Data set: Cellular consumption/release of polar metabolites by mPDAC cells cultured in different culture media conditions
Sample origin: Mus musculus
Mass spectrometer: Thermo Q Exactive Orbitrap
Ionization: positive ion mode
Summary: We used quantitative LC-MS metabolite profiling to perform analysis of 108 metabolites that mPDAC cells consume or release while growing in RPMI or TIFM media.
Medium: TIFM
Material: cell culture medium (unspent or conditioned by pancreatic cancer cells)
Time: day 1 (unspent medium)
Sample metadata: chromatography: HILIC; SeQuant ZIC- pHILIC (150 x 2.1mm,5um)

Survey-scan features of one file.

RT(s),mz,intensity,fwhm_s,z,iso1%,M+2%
455,211.764,3.7e4,6,-,-,-
456,264.156,5.1e5,12,-,-,-
456,339.346,4.4e5,78,-,-,-
456,247.149,2.4e5,10,-,-,-
456,236.145,1.8e5,14,-,-,-
456,290.270,1.4e5,64,-,-,-
456,378.170,1.4e5,8,-,-,-
456,118.068,1.1e5,8,-,-,-
456,346.196,1.0e5,11,-,-,-
456,107.674,8.5e4,11,-,-,-
456,173.117,7.1e4,17,-,-,-
456,187.108,7.0e4,55,-,-,-
456,234.186,6.7e4,11,-,-,-
456,197.556,4.8e4,12,-,-,-
458,170.093,4.6e5,14,-,-,-
458,283.073,2.1e5,14,-,-,-
458,134.082,1.6e5,61,-,-,-
458,118.095,1.4e5,14,-,-,-
458,368.219,1.1e5,12,-,-,-
458,177.116,1.1e5,12,-,-,-
458,553.819,8.6e4,7,-,-,-
458,130.097,8.5e4,13,-,-,-
458,130.094,7.9e4,8,-,-,-
458,178.108,7.5e4,16,-,-,-
458,200.129,6.5e4,31,-,-,-
458,254.116,6.2e4,8,-,-,-
458,142.117,6.2e4,30,-,-,-
458,172.111,6.0e4,26,-,-,-
458,106.972,5.5e4,28,-,-,-
458,408.370,4.7e4,17,-,-,-
458,350.327,4.5e4,13,-,-,-
458,151.087,4.4e4,34,-,-,-
458,341.049,4.4e4,16,-,-,-
458,108.151,4.1e4,13,-,-,-
459,118.092,4.5e5,10,-,-,-
459,84.081,3.8e5,12,-,-,-
459,130.091,2.8e5,10,-,-,-
459,265.102,2.1e5,11,-,-,-
459,195.135,2.0e5,14,-,-,-
459,129.103,1.6e5,17,-,-,-
459,424.009,1.6e5,11,-,-,-
459,159.502,1.6e5,8,-,-,-
459,341.175,1.4e5,10,-,-,-
459,122.100,1.2e5,7,-,-,-
459,335.023,1.1e5,8,-,-,-
459,865.308,8.5e4,12,-,-,-
459,753.800,7.9e4,14,-,-,-
459,130.107,6.4e4,13,-,-,-
459,144.157,4.7e4,18,-,-,-
459,128.710,4.4e4,20,-,-,-
459,154.087,4.0e4,8,-,-,-
460,118.073,3.8e5,5,-,-,-
460,118.097,3.5e5,6,-,-,-
460,118.100,3.0e5,11,-,-,-
460,130.082,2.7e5,13,-,-,-
460,315.159,1.4e5,17,-,-,-
460,130.073,1.2e5,11,-,-,-
460,202.043,1.1e5,18,-,-,-
460,130.102,8.8e4,11,-,-,-
460,523.463,8.8e4,17,-,-,-
460,135.103,7.4e4,10,-,-,-
460,212.066,7.1e4,10,-,-,-
460,188.448,6.8e4,6,-,-,-
460,600.851,6.4e4,23,-,-,-
460,294.207,5.6e4,20,-,-,-
460,89.217,5.5e4,10,-,-,-
460,105.068,5.4e4,13,-,-,-
460,301.112,5.2e4,6,-,-,-
460,224.269,5.0e4,7,-,-,-
460,395.815,4.7e4,11,-,-,-
460,75.114,4.5e4,13,-,-,-
460,437.017,4.4e4,14,-,-,-
461,356.219,6.0e5,14,1,19,-
461,329.175,4.9e5,8,-,-,-
461,144.102,4.4e5,20,-,-,-
461,130.092,2.9e5,16,-,-,-
461,212.106,2.5e5,16,-,-,-
461,455.422,2.3e5,13,1,32,-
461,214.100,2.0e5,36,-,-,-
461,162.051,2.0e5,13,-,-,-
461,131.084,1.5e5,11,-,-,-
461,130.080,1.5e5,17,-,-,-
461,360.199,1.3e5,10,-,-,-
461,195.089,1.3e5,13,-,-,-
461,161.097,1.2e5,18,-,-,-
461,200.165,1.0e5,28,-,-,-
461,243.120,9.8e4,12,-,-,-
461,220.134,9.2e4,58,-,-,-
461,96.081,9.2e4,13,-,-,-
461,662.505,9.2e4,19,-,-,-
461,508.365,8.5e4,8,-,-,-
461,159.559,7.8e4,16,-,-,-
461,294.446,7.7e4,20,-,-,-
461,335.015,7.4e4,7,-,-,-
461,500.298,7.1e4,10,-,-,-
461,350.414,6.6e4,17,-,-,-
461,469.808,5.7e4,13,-,-,-
461,424.365,5.6e4,14,-,-,-
461,532.293,5.2e4,11,-,-,-
461,688.076,5.1e4,8,-,-,-
